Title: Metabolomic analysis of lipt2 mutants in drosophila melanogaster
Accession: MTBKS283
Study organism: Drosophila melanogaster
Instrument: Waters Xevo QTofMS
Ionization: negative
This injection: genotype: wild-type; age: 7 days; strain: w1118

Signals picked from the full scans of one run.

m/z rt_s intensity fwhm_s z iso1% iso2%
187.010 19 1.3e2 4 - - -
201.026 20 5.8e2 6 - - -
283.031 20 1.1e2 4 1 24 -
127.001 21 1.2e2 6 - - -
299.004 21 1.1e2 4 - - -
396.982 21 7.2e1 4 1 35 -
223.021 21 6.8e1 4 - - -
381.009 21 6.0e1 4 - - -
516.960 21 4.5e1 4 - - -
382.986 21 3.6e1 6 - - -
141.016 21 1.1e3 5 1 6 -
156.991 21 9.7e2 5 1 6 9
142.974 21 1.4e2 6 1 9 -
434.951 21 8.2e1 4 - - -
321.000 21 7.7e1 4 - - -
418.978 21 5.9e1 3 - - -
532.932 21 4.7e1 4 - - -
403.001 21 2.2e1 4 - - -
646.882 21 1.7e1 3 - - -
305.031 22 1.9e1 5 - - -
236.065 23 1.4e2 3 - - -
173.104 23 5.2e1 6 - - -
154.062 24 7.5e2 4 1 9 -
152.083 24 5.3e2 3 1 8 -
88.039 25 1.8e2 4 - - -
268.103 25 4.8e1 5 - - -
127.050 25 4.7e1 6 - - -
124.007 26 1.3e3 4 1 4 6
145.062 26 5.1e2 5 1 7 -
104.035 26 1.3e2 5 - - -
304.074 26 8.2e1 4 - - -
113.025 26 8.1e1 4 - - -
214.049 26 6.1e1 5 - - -
74.024 26 2.4e1 4 - - -
629.112 26 1.8e1 2 - - -
179.056 26 4.3e2 6 1 7 -
487.182 26 1.9e2 3 - - -
89.024 26 1.0e2 5 1 5 -
101.025 26 7.9e1 6 - - -
118.051 26 7.6e1 4 - - -
71.014 26 7.2e1 5 - - -
239.077 26 5.9e1 6 - - -
143.034 26 4.5e1 6 - - -
843.239 26 3.8e1 4 - - -
496.185 26 3.4e1 4 - - -
149.048 26 1.9e1 5 - - -
376.104 27 9.9e2 6 1 16 -
466.128 27 7.0e2 4 1 16 8
718.226 27 4.2e2 4 - - -
430.159 27 1.1e2 4 - - -
164.038 27 1.1e2 4 - - -
808.243 27 9.3e1 3 - - -
341.110 27 8.4e1 8 1 22 -
161.045 27 6.5e1 5 - - -
416.150 27 2.8e1 4 - - -
225.067 27 2.6e1 4 - - -
473.170 27 2.1e1 4 - - -
507.169 27 1.7e1 4 - - -
401.133 28 5.2e2 6 1 17 4
456.176 28 1.3e2 4 1 20 -
387.119 28 1.0e2 8 - - -
556.172 28 3.5e1 4 - - -
114.056 28 5.7e2 6 1 7 -
559.173 29 7.9e1 6 1 21 -
584.199 29 4.4e1 6 - - -
99.011 29 2.6e1 6 - - -
482.132 30 1.2e2 5 - - -
665.207 30 4.5e1 6 - - -
226.997 30 3.1e1 6 - - -
173.009 30 2.5e1 6 - - -
140.011 31 4.0e2 8 - - -
242.080 31 2.2e2 8 - - -
168.043 31 1.8e2 8 - - -
78.958 31 8.1e1 8 - - -
228.063 31 6.3e1 8 - - -
116.073 31 6.1e1 5 - - -
281.032 33 2.5e1 3 - - -
148.043 36 6.9e1 5 1 9 -
141.016 38 1.3e2 20 - - -
156.991 38 5.9e1 17 - - -
142.015 38 1.7e1 10 - - -
142.973 38 1.7e1 6 - - -
180.065 42 1.9e2 6 - - -
376.098 42 2.9e1 6 - - -
202.987 42 2.4e1 11 - - -
168.047 42 2.1e1 4 - - -
217.003 42 8.3e1 18 - - -
127.002 43 4.8e1 11 - - -
126.999 44 3.9e1 17 - - -
202.991 45 2.1e1 7 - - -
508.163 47 3.4e1 6 - - -
253.073 48 7.3e2 5 1 10 -
507.151 48 1.8e2 4 - - -
275.057 48 4.0e1 6 - - -
78.959 48 3.6e1 6 - - -
761.244 48 3.1e1 4 - - -
130.087 49 1.1e2 8 1 9 -
96.969 49 2.8e1 5 - - -
400.125 51 6.1e1 4 1 27 -
146.045 52 1.9e3 6 1 7 1
